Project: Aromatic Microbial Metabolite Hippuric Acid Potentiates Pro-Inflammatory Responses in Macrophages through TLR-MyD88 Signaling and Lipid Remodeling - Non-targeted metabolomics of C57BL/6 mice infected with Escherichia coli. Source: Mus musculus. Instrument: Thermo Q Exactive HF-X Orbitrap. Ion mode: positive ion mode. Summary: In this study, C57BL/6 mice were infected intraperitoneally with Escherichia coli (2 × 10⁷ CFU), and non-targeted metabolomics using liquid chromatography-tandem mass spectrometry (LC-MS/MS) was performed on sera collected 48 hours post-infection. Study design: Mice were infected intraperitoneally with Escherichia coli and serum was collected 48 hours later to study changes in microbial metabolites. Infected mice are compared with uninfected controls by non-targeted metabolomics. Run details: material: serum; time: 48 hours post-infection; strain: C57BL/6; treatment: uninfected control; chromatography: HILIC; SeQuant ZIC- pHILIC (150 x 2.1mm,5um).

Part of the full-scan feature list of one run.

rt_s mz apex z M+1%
279 85.0286 3.7e5 - -
279 84.0446 3.3e5 - -
280 173.0812 8.2e5 - -
282 171.1131 6.2e6 - -
282 342.2027 3.3e5 - -
283 168.1234 6.1e6 - -
284 195.1231 6.3e6 - -
284 232.1547 6.0e6 - -
284 230.1391 3.3e5 - -
284 78.0663 3.0e5 - -
285 62.0369 2.7e6 - -
287 121.0692 8.3e5 - -
288 219.1424 2.1e6 - -
288 325.1543 5.4e5 - -
288 121.0834 3.9e5 - -
289 121.0671 3.3e5 - -
292 61.0394 3.8e6 - -
292 61.0436 1.7e6 - -
292 61.0361 1.6e6 - -
292 121.0618 5.4e5 - -
293 229.1551 6.1e6 - -
293 121.0832 5.4e5 - -
294 339.1415 3.3e5 - -
295 62.0432 5.4e6 - -
295 62.0369 3.8e6 - -
295 122.0693 2.8e6 - -
297 226.0826 2.1e6 1 12
297 121.0748 2.0e6 - -
297 217.1051 1.6e6 - -
297 121.0778 3.3e5 - -
299 62.0433 6.0e6 - -
299 61.0438 1.9e6 - -
299 78.0664 8.5e5 - -
299 121.0630 4.5e5 - -
301 166.0867 5.2e6 - -
301 62.0369 3.4e6 - -
301 61.0342 3.3e5 - -
302 144.1023 6.0e6 - -
303 250.1051 1.6e6 - -
303 273.0846 1.0e6 - -
303 362.1211 4.8e5 - -
304 197.0786 5.3e5 - -
306 423.1833 5.4e5 1 26
306 295.0666 5.2e5 - -
307 173.0789 5.3e5 - -
307 138.0431 5.2e5 - -
308 240.1095 2.8e6 1 12
308 159.0281 1.8e6 - -
308 61.0412 1.4e6 - -
310 195.1231 7.3e6 - -
310 171.1132 5.3e6 - -
310 121.0739 2.1e6 - -
310 129.1049 1.8e6 - -
310 137.0482 9.9e5 - -
310 121.0755 7.8e5 - -
312 88.0759 4.3e6 - -
312 194.0850 2.0e6 - -
312 166.0820 4.9e5 - -
312 137.0430 3.2e5 - -
313 61.0359 1.0e6 - -
314 91.0545 1.4e6 - -
314 166.1441 5.9e5 - -
315 171.1131 6.9e6 - -
315 302.1251 6.2e6 1 17
315 61.0438 1.0e6 - -
316 169.1268 5.5e5 - -
317 121.0842 5.7e6 - -
317 312.1522 8.4e5 - -
317 167.0835 4.3e5 - -
319 103.0544 6.0e6 - -
319 141.1137 5.4e6 - -
319 166.0820 1.1e6 - -
319 145.1056 1.0e6 - -
319 58.0654 5.8e5 - -
319 85.1259 3.9e5 - -
320 121.0843 6.5e6 - -
321 168.1233 7.3e6 - -
321 131.0494 1.6e6 - -
321 120.0785 7.1e5 - -
321 298.1149 7.0e5 1 18
321 212.0893 3.2e5 - -
321 151.1445 3.1e5 - -
322 160.2009 1.1e6 - -
322 138.1029 3.3e5 - -
322 173.1652 3.2e5 - -
323 166.0825 1.8e6 - -
323 84.1261 1.1e6 - -
323 166.1440 6.8e5 - -
323 137.0811 4.6e5 - -
323 188.0685 4.3e5 - -
323 166.0777 3.1e5 - -
324 88.0759 4.4e6 - -
324 166.0917 1.6e6 1 17
324 68.1297 1.4e6 - -
324 166.0733 8.6e5 - -
324 153.0662 4.4e5 - -
324 166.0945 4.2e5 - -
324 221.0925 3.9e5 - -
324 190.0866 3.2e5 - -
324 180.1023 3.0e5 - -
325 102.0665 5.2e6 - -
325 118.0654 1.9e6 - -
325 91.0545 1.9e6 - -
325 169.2573 1.6e6 - -
325 66.1156 1.0e6 - -
325 190.0826 8.9e5 - -
325 61.0361 8.4e5 - -
325 166.0697 7.2e5 - -
325 93.0702 4.9e5 - -
325 134.0603 4.6e5 - -
325 166.0959 3.6e5 - -
325 341.1930 3.4e5 - -
325 213.0948 3.3e5 - -
326 173.0811 7.9e5 - -
326 300.2021 6.0e5 - -
326 105.0702 4.1e5 - -
326 138.0553 3.9e5 - -
326 113.0600 3.1e5 - -
328 194.0850 5.4e6 - -
328 149.0601 1.9e6 - -
328 377.1745 8.0e5 1 25
328 86.1294 4.8e5 - -
328 121.0651 3.9e5 - -
328 246.1340 3.6e5 - -
328 176.1181 3.6e5 - -
329 204.1235 7.0e6 - -
329 107.0494 2.3e6 - -
329 144.0811 1.3e6 - -
329 120.0842 1.1e6 - -
329 85.1339 1.0e6 - -
329 167.0838 8.8e5 - -
329 109.1015 6.6e5 - -
329 121.0776 5.1e5 - -
329 140.0797 3.9e5 - -
329 120.0920 3.7e5 - -
330 131.0495 2.3e6 1 11
330 166.0828 1.9e6 - -
330 111.0814 1.4e6 - -
330 166.1043 7.3e5 - -
330 276.1809 5.9e5 - -
330 114.0729 4.1e5 - -
330 160.0971 3.1e5 - -
331 175.1105 3.3e6 - -
331 128.1016 1.1e6 - -
331 207.1133 4.7e5 - -
331 166.0994 3.6e5 - -
331 111.0555 3.5e5 - -
332 404.2184 1.2e6 - -
332 331.1657 8.6e5 1 22
332 462.1471 4.5e5 - -
332 95.0494 3.8e5 - -
332 53.0235 3.4e5 - -
333 194.0850 6.6e6 - -
333 91.0545 2.3e6 - -
333 120.0827 2.2e6 - -
333 212.0987 1.0e6 - -
333 120.0841 8.4e5 - -
333 120.0836 7.9e5 - -
333 166.0682 6.0e5 - -
333 106.0865 4.4e5 - -
333 166.0976 3.9e5 - -
334 114.0665 5.7e6 - -
335 166.0834 1.9e6 - -
337 83.0606 1.2e6 - -
338 280.1628 4.5e5 - -
338 166.0744 4.5e5 - -
338 147.0556 3.3e5 - -
339 102.0665 5.3e6 - -
339 141.0662 3.7e6 - -
339 101.0600 4.1e5 - -
339 172.0971 3.6e5 - -
339 237.0875 3.1e5 - -
340 103.0545 5.6e6 - -
340 89.0599 1.1e6 - -
340 173.0812 8.7e5 - -
340 144.0659 5.6e5 - -
340 167.0838 4.9e5 - -
340 111.0556 4.0e5 - -
340 142.1172 3.8e5 - -
341 85.0287 2.9e6 - -
341 198.0878 2.8e6 - -
341 204.1177 1.2e6 - -
341 419.3161 9.9e5 - -
341 61.0361 7.2e5 - -
341 108.0480 5.8e5 - -
341 124.0873 3.6e5 - -
341 354.1665 3.3e5 - -
341 110.0715 3.3e5 - -
342 455.1891 9.5e5 1 24
342 536.1661 5.3e5 - -
342 117.0913 4.7e5 - -
342 128.0709 3.2e5 - -
343 228.0983 6.3e6 - -
343 76.0759 5.4e6 - -
343 520.3406 9.5e5 - -
343 115.0869 7.2e5 - -
343 218.1109 4.0e5 - -
344 183.1019 3.5e5 - -
346 173.0811 7.6e5 - -
346 61.0415 4.2e5 - -
